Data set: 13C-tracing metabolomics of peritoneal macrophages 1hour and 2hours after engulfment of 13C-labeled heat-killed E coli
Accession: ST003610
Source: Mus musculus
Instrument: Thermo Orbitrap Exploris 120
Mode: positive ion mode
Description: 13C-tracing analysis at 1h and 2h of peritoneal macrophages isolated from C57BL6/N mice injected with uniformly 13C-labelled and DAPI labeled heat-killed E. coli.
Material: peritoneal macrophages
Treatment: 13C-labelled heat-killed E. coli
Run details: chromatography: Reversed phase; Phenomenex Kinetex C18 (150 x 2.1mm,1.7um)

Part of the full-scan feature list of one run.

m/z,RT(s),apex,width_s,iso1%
189.113,218,9.3e4,6,-
187.098,218,3.9e4,4,-
306.895,219,4.7e4,3,-
527.392,219,4.4e4,2,-
558.486,219,7.8e4,4,36
795.069,219,5.3e4,2,-
536.504,219,5.2e4,5,-
216.125,219,4.8e4,2,-
726.463,220,6.2e4,7,45
391.284,220,5.1e5,2,27
794.531,220,9.3e4,3,-
706.496,220,7.0e4,6,45
143.082,220,4.1e4,5,-
413.266,220,8.2e5,2,25
164.043,220,8.2e4,5,-
111.075,220,5.1e4,13,-
141.066,220,4.6e4,5,-
664.458,221,2.5e5,7,25
385.178,221,2.0e5,4,19
682.487,221,9.6e4,5,-
453.166,221,8.9e4,4,-
439.340,221,5.4e4,1,-
818.568,221,4.9e4,5,-
184.889,221,2.2e5,4,-
793.527,221,1.5e5,2,-
243.942,221,1.1e5,4,-
318.845,221,5.4e4,3,-
105.043,221,5.3e4,5,-
320.864,221,1.7e5,3,-
462.852,221,1.6e5,3,-
456.839,221,1.1e5,3,-
524.826,221,7.6e4,2,-
310.835,221,4.5e4,2,-
116.144,221,7.4e5,3,8
763.607,221,6.0e5,2,49
326.877,221,4.0e5,4,-
416.373,221,3.6e5,2,23
566.889,221,3.2e5,3,-
425.215,221,3.0e5,12,25
252.876,221,2.2e5,3,-
229.137,221,2.0e5,5,-
409.271,221,1.9e5,2,-
634.876,221,1.7e5,2,-
434.324,221,1.6e5,2,32
316.848,221,1.3e5,4,-
368.425,221,1.2e5,45,-
118.123,221,1.1e5,3,-
598.827,221,7.5e4,3,-
78.724,221,7.4e4,3,-
723.515,221,6.7e4,3,-
107.967,221,6.6e4,6,-
242.848,221,6.5e4,3,-
379.917,221,5.1e4,2,-
770.510,221,5.1e4,17,113
816.552,221,5.0e4,2,-
592.814,221,4.9e4,1,-
471.105,221,4.9e4,1,-
764.576,221,4.8e4,2,-
105.954,221,4.5e4,2,-
819.514,221,4.2e4,2,-
208.891,221,4.1e4,1,-
98.325,221,4.0e4,1,-
259.190,221,3.9e4,1,-
430.914,222,9.1e5,3,7
680.481,222,7.1e5,7,50
663.454,222,5.4e5,7,-
498.901,222,4.9e5,3,-
420.885,222,4.2e5,3,-
518.376,222,3.1e5,2,34
162.907,222,2.8e5,10,-
488.873,222,2.5e5,3,-
473.318,222,2.3e5,2,33
495.300,222,2.2e5,2,29
790.538,222,2.0e5,12,-
556.860,222,1.8e5,2,-
148.112,222,1.7e5,6,-
121.966,222,1.5e5,3,-
388.851,222,1.5e5,3,-
388.342,222,1.5e5,2,-
530.839,222,1.4e5,3,-
422.882,222,1.3e5,3,-
736.544,222,1.3e5,2,43
624.848,222,1.2e5,2,-
797.530,222,1.1e5,3,68
410.856,222,1.1e5,3,-
702.864,222,9.7e4,2,-
541.356,222,9.5e4,2,-
490.870,222,9.3e4,2,-
378.822,222,8.5e4,2,-
394.864,222,8.1e4,2,-
558.857,222,7.8e4,2,-
412.853,222,7.4e4,2,-
298.882,222,6.7e4,3,-
452.823,222,6.4e4,4,-
192.138,222,6.2e4,3,-
86.097,222,6.1e4,3,-
851.558,222,6.0e4,3,-
666.814,222,5.7e4,2,-
900.571,222,5.6e4,6,-
480.841,222,5.5e4,1,-
546.831,222,5.2e4,2,-
446.810,222,5.1e4,2,-
588.798,222,5.0e4,2,-
230.894,222,5.0e4,5,-
461.285,222,4.9e4,1,-
777.562,222,4.9e4,3,-
178.123,222,4.4e4,2,-
352.898,222,4.1e5,3,-
218.920,222,4.0e5,4,-
103.131,222,3.3e5,3,-
774.542,222,2.0e5,4,53
141.102,222,1.5e5,6,-
354.895,222,1.4e5,3,-
178.159,222,1.0e5,6,-
478.844,222,9.6e4,2,-
520.810,222,9.3e4,3,-
123.964,222,9.2e4,3,-
108.081,222,9.1e4,5,-
202.159,222,8.1e4,21,-
103.956,222,7.7e4,3,-
342.869,222,7.1e4,2,-
167.118,222,7.0e4,3,-
692.835,222,6.9e4,2,-
72.044,222,4.8e4,5,-
148.935,222,4.0e4,2,-
164.107,222,4.0e4,6,-
176.143,222,6.4e5,10,13
731.492,222,3.1e5,4,53
136.112,222,3.0e5,8,-
164.143,222,2.6e5,7,-
154.142,222,2.4e5,5,-
242.925,222,1.7e5,3,-
909.547,222,1.5e5,3,-
223.180,222,1.3e5,3,-
194.118,222,1.3e5,2,-
174.128,222,1.2e5,91,-
702.545,222,9.9e4,4,-
750.544,222,9.8e4,26,-
904.592,222,9.4e4,2,43
812.520,222,8.1e4,5,-
848.539,222,8.0e4,3,-
490.345,222,6.7e4,2,-
190.159,222,6.5e4,7,-
378.900,222,6.4e4,2,-
310.913,222,6.0e4,2,-
802.573,222,5.4e4,5,-
204.175,222,5.4e4,6,-
836.617,222,5.1e4,2,-
232.897,222,4.9e4,2,-
892.526,222,4.3e4,2,-
550.380,222,4.1e4,2,-
752.559,223,5.0e5,5,-
832.584,223,4.8e5,3,-
768.554,223,3.3e5,5,57
82.053,223,1.4e5,34,-
794.570,223,1.4e5,4,66
746.572,223,1.4e5,4,-
722.512,223,1.4e5,4,-
824.538,223,1.2e5,3,49
701.410,223,1.1e5,2,57
850.555,223,1.1e5,6,-
834.526,223,1.1e5,2,-
791.541,223,1.1e5,10,-
745.559,223,9.1e4,2,-
84.510,223,8.8e4,2,-
796.524,223,8.0e4,4,-
788.522,223,7.9e4,3,-
772.622,223,7.9e4,2,-
76.039,223,7.0e4,7,-
876.571,223,6.4e4,4,-
446.888,223,5.9e4,2,-
84.286,223,5.4e4,1,-
257.168,223,4.8e4,2,-
931.529,223,4.7e4,2,-
838.632,223,4.2e4,6,-
856.509,223,4.2e4,1,-
118.086,223,7.5e5,1,-
140.068,223,7.2e5,1,-
413.885,223,2.0e5,1,-
345.898,223,1.9e5,2,-
80.948,223,1.2e5,5,-
742.573,223,1.1e5,2,53
335.869,223,7.7e4,1,-
725.531,223,5.3e4,1,-
756.552,223,8.5e5,3,-
811.605,223,4.4e5,5,53
725.558,223,3.9e5,3,36
768.589,223,3.4e5,3,-
249.915,223,2.5e5,1,-
277.910,223,2.0e5,1,-
317.903,223,1.6e5,1,-
835.667,223,1.5e5,2,-
158.096,223,8.4e4,2,-
81.619,223,7.7e4,2,-
795.069,223,5.9e4,3,157
216.150,223,9.0e5,1,-
221.201,223,7.5e5,1,-
242.165,223,6.4e5,2,-
270.196,223,5.7e5,1,-
746.607,223,4.8e5,4,-
813.685,223,3.9e5,3,56
145.170,223,3.3e5,2,-
222.954,223,2.7e5,1,-
833.587,223,2.7e5,2,56
720.591,223,2.7e5,5,-
744.591,223,2.5e5,5,-
792.590,223,2.0e5,4,-
818.605,223,1.5e5,2,-
397.325,223,1.5e5,2,-
700.528,223,1.4e5,5,-
810.527,223,1.3e5,2,-
504.343,223,1.3e5,2,-
838.559,223,9.6e4,2,-
689.560,223,7.9e4,2,-
805.557,223,6.9e4,1,-
238.907,224,3.1e5,1,-
306.895,224,2.7e5,1,-
315.929,224,6.5e5,2,-
182.962,224,6.2e5,3,-
753.563,224,2.8e5,5,-
796.622,224,2.7e5,5,51
317.925,224,2.7e5,2,-
74.032,224,2.1e5,1,-
201.973,224,1.9e5,2,-
331.916,224,1.8e5,2,-
836.544,224,1.2e5,3,-
810.602,224,9.4e5,5,-
224.989,224,8.0e5,2,-
123.040,224,7.9e5,2,-
354.932,224,7.5e5,3,28
94.547,224,6.9e5,2,-
69.994,224,6.5e5,2,-
784.587,224,5.1e5,6,57
169.046,224,5.1e5,1,-
83.536,224,4.8e5,3,-
284.911,224,4.7e5,3,-
101.010,224,4.4e5,2,-
152.047,224,4.1e5,3,-
92.006,224,4.1e5,1,-
133.031,224,4.0e5,4,-
182.022,224,4.0e5,3,-
343.924,224,3.9e5,2,-
221.994,224,3.8e5,3,-
83.038,224,3.7e5,2,-
134.530,224,3.7e5,4,-
142.984,224,3.4e5,3,-
120.536,224,3.2e5,1,-
102.553,224,3.2e5,2,-
324.883,224,3.0e5,2,-
448.751,224,2.8e5,2,-
770.606,224,2.6e5,3,-
74.531,224,2.6e5,3,-
128.019,224,2.3e5,2,-
747.610,224,2.3e5,6,-
169.984,224,2.3e5,4,-
478.330,224,2.2e5,1,-
788.608,224,2.1e5,3,-
336.908,224,2.0e5,2,-
257.940,224,1.9e5,2,-
732.554,224,1.5e5,2,-
345.919,224,1.4e5,1,-
291.890,224,9.5e5,2,-
228.008,224,8.8e5,3,-
108.518,224,8.6e5,3,-
114.558,224,8.1e5,2,-
78.999,224,6.7e5,2,-
121.023,224,5.6e5,4,-
163.965,224,5.4e5,3,-
482.361,224,5.0e5,5,24
435.306,224,4.6e5,2,84
183.010,224,4.1e5,3,-
176.952,224,3.7e5,2,-
157.989,224,3.4e5,4,-
261.465,224,3.1e5,4,-
472.748,224,3.0e5,4,-
178.981,224,2.7e5,2,-
311.896,224,2.5e5,1,-
290.157,224,2.5e5,2,-
144.989,224,2.4e5,2,-
215.983,224,2.3e5,4,-
298.966,224,2.3e5,1,-
79.018,224,2.2e5,4,-
286.906,224,2.1e5,2,-
213.010,224,2.1e5,4,-
381.330,224,2.1e5,3,-
202.996,224,2.1e5,2,-
70.991,224,2.1e5,6,-
100.957,224,2.0e5,1,-
124.964,224,2.0e5,3,-
230.005,224,1.9e5,2,-
361.873,224,1.8e5,1,-
407.346,224,1.8e5,2,-
295.881,224,1.7e5,1,-
116.972,224,1.5e5,2,-
359.878,224,1.5e5,2,-
334.912,225,8.8e5,2,-
101.011,225,6.4e5,2,-
293.885,225,6.3e5,2,-
434.735,225,4.8e5,3,55
145.981,225,4.1e5,2,-
422.736,225,3.9e5,2,56
273.917,225,3.7e5,2,-
309.900,225,3.7e5,1,-
190.489,225,3.4e5,2,-
401.762,225,3.2e5,2,74
399.771,225,3.1e5,2,-
93.503,225,3.0e5,4,-
322.888,225,2.4e5,1,-
314.943,225,2.4e5,2,-
326.937,225,2.2e5,4,-
144.957,225,2.0e5,2,-
822.638,225,1.9e5,6,81
191.487,225,1.8e5,2,-
147.952,225,1.7e5,2,-
413.749,225,1.4e5,2,-
304.921,225,1.3e5,2,-
252.973,225,1.3e5,2,-
211.011,225,7.8e5,2,-
120.526,225,5.1e5,4,-
69.994,225,5.0e5,2,-
132.032,225,4.9e5,3,-
91.006,225,4.9e5,4,-
208.015,225,4.0e5,2,-
133.975,225,3.5e5,2,-
160.984,225,3.2e5,5,-
320.887,225,2.8e5,4,-
206.019,225,2.0e5,3,-
386.762,225,1.9e5,2,-
400.764,225,9.3e5,3,61
271.917,225,8.4e5,3,-
91.028,225,6.6e5,2,-
143.997,225,6.4e5,2,-
153.993,225,6.1e5,3,-
104.031,225,5.1e5,3,-
140.962,225,4.9e5,3,-
291.885,225,4.2e5,2,-
102.509,225,4.1e5,3,-
307.900,225,3.8e5,3,-
82.022,225,3.6e5,2,-
98.961,225,3.5e5,3,-
312.943,225,3.4e5,3,-
102.533,225,3.3e5,5,-
139.018,225,3.1e5,4,-
412.777,225,2.5e5,1,-
134.032,225,2.3e5,3,-
813.548,225,2.2e5,6,-
508.377,225,2.2e5,5,-
88.004,225,2.2e5,3,-
275.912,225,2.2e5,1,-
119.957,225,2.1e5,5,-
179.991,225,1.9e5,4,-
463.761,225,1.9e5,2,-
492.759,225,1.8e5,2,-
423.733,225,1.8e5,4,-
168.990,225,1.4e5,2,-
409.825,225,1.4e5,2,-
112.967,225,5.1e5,4,-
472.246,225,4.8e5,4,-
311.162,225,4.8e5,1,-
398.762,225,4.5e5,2,-
142.962,225,4.2e5,11,-
332.911,225,3.4e5,2,-
114.518,225,3.2e5,2,-
79.997,225,3.0e5,3,-
434.807,225,2.9e5,3,-
281.651,225,2.8e5,2,-
92.005,225,2.6e5,4,-
352.291,225,2.4e5,5,-
341.924,225,2.3e5,5,-
208.039,225,2.2e5,2,-
286.892,225,2.1e5,2,-
210.013,225,2.1e5,3,-
329.919,225,2.1e5,3,-
174.999,225,2.0e5,2,-
161.995,225,2.0e5,3,-
176.492,225,1.8e5,2,-
181.994,225,1.8e5,4,-
133.030,225,1.6e5,6,-
103.032,225,1.4e5,3,-
184.485,226,7.2e5,4,-
406.748,226,5.5e5,4,-
420.764,226,4.5e5,3,72
119.514,226,4.2e5,5,-
154.486,226,3.4e5,4,-
163.491,226,2.8e5,2,-
177.981,226,2.6e5,2,-
185.023,226,2.6e5,3,-
313.929,226,2.6e5,4,-
398.341,226,2.5e5,4,-
419.756,226,2.3e5,3,-
131.033,226,1.8e5,2,-
371.265,226,1.7e5,2,-
189.489,226,1.6e5,3,-
103.087,226,1.5e5,3,-
132.537,226,1.4e5,3,-
234.459,226,1.3e5,2,-
343.286,226,8.9e5,5,40
224.012,226,5.9e5,6,-
131.035,226,5.3e5,1,-
421.735,226,5.0e5,3,42
